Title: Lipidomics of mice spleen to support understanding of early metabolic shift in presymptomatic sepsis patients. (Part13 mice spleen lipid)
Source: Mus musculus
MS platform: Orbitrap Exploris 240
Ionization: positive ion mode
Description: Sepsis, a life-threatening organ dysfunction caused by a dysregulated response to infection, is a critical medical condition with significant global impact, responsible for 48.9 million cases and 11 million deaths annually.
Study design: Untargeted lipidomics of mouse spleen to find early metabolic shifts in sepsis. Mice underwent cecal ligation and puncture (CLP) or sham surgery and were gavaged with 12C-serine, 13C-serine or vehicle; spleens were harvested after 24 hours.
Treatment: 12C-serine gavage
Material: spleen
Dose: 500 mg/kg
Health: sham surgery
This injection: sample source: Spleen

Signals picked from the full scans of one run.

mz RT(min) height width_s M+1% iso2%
850.251 8.08 6.6e6 8 80 66
743.175 8.09 2.4e6 8 - -
766.538 8.12 2.0e7 11 46 14
753.613 8.17 6.9e7 9 45 12
880.262 8.17 8.0e6 8 - -
881.263 8.17 7.2e6 8 - -
882.261 8.17 6.6e6 8 46 19
752.607 8.17 4.5e6 9 - -
775.595 8.17 2.4e6 10 48 15
692.559 8.17 2.4e6 10 41 10
908.293 8.18 6.4e6 10 81 68
857.185 8.18 2.5e6 8 73 75
852.230 8.19 1.3e7 8 81 68
894.278 8.19 3.2e6 9 88 76
818.606 8.20 1.1e7 10 55 17
810.601 8.21 1.3e7 10 48 14
716.523 8.22 9.0e6 9 46 11
746.570 8.22 6.0e6 12 43 -
784.585 8.23 3.8e7 11 49 13
766.575 8.25 1.2e7 9 49 14
776.233 8.29 2.6e6 9 76 58
748.528 8.30 3.5e7 9 48 13
742.538 8.47 4.0e6 12 45 12
796.585 8.47 3.5e6 10 51 16
718.575 8.51 3.6e6 26 46 10
774.543 8.53 5.9e6 13 51 14
768.590 8.66 3.0e7 11 49 13
750.544 8.71 2.2e6 10 47 15
772.585 8.83 2.8e6 11 45 11
794.606 8.87 5.6e7 13 52 14
816.588 8.92 2.4e6 12 50 19
886.632 8.97 3.8e6 9 59 19
724.528 8.98 5.6e7 10 45 12
810.601 8.98 3.3e7 11 50 14
746.509 8.98 2.8e6 9 43 -
731.606 9.04 1.6e7 11 46 12
744.590 9.05 1.9e7 13 46 13
834.600 9.07 2.8e7 10 52 -
836.614 9.10 7.2e6 19 - -
754.541 9.14 2.7e6 9 40 -
734.569 9.15 8.3e8 9 44 11
750.543 9.15 3.1e7 11 46 13
1468.132 9.15 9.5e6 7 91 42
772.526 9.15 9.1e6 11 - -
746.060 9.15 2.4e6 7 49 -
202.078 9.16 5.8e6 12 - -
1484.104 9.16 2.2e6 9 98 63
756.551 9.17 3.6e7 11 43 11
773.529 9.18 4.1e6 11 - -
820.621 9.18 4.0e6 22 53 18
735.659 9.18 2.4e6 10 - -
837.618 9.19 3.3e6 17 29 -
770.605 9.21 1.3e7 12 53 16
840.575 9.22 6.3e6 10 53 19
782.567 9.43 1.4e7 13 49 13
798.541 9.43 3.9e6 11 42 17
700.528 9.43 2.8e6 10 44 13
726.543 9.43 2.4e6 11 49 16
760.585 9.44 2.8e8 14 47 12
846.311 9.51 2.4e6 9 - -
818.279 9.53 5.2e7 9 78 63
926.251 9.54 2.1e6 11 90 77
610.184 9.56 1.2e7 9 58 40
752.559 9.58 3.6e6 14 50 15
611.609 9.66 2.4e6 8 47 9
538.519 9.68 9.4e6 9 38 8
520.509 9.68 6.5e6 9 39 7
560.502 9.69 6.2e6 9 38 7
768.554 9.69 5.3e6 10 44 13
790.560 9.69 4.8e6 12 46 -
810.600 9.75 2.2e8 9 50 14
792.554 9.75 3.2e7 9 50 14
832.583 9.75 1.1e7 9 54 15
848.556 9.76 2.9e6 8 54 24
770.606 9.76 2.5e6 10 52 18
786.601 9.80 4.8e7 12 48 14
808.584 9.80 2.5e6 10 48 -
838.623 9.83 2.4e6 11 - -
894.187 9.85 2.2e7 9 84 77
834.220 9.85 6.0e6 9 79 67
836.616 9.86 1.5e7 11 54 -
936.233 9.86 2.4e6 8 86 77
922.218 9.87 5.4e6 9 89 78
808.583 10.17 2.4e6 10 47 -
786.601 10.18 7.2e7 11 49 14
984.237 10.18 4.7e6 10 90 83
1012.268 10.18 2.4e6 9 93 88
718.538 10.19 4.1e6 15 42 12
812.616 10.21 6.1e6 19 50 15
1044.204 10.30 3.8e6 11 105 102
774.253 10.41 1.6e7 9 75 59
863.252 10.43 4.6e6 9 - -
876.267 10.44 2.3e6 8 82 65
834.220 10.47 4.6e7 10 80 69
862.251 10.47 5.3e6 10 - -
817.193 10.47 4.5e6 9 70 59
864.251 10.47 3.5e6 9 56 -
790.536 10.49 3.8e6 11 55 17
718.575 10.49 3.8e6 12 46 25
768.554 10.51 8.8e7 10 48 13
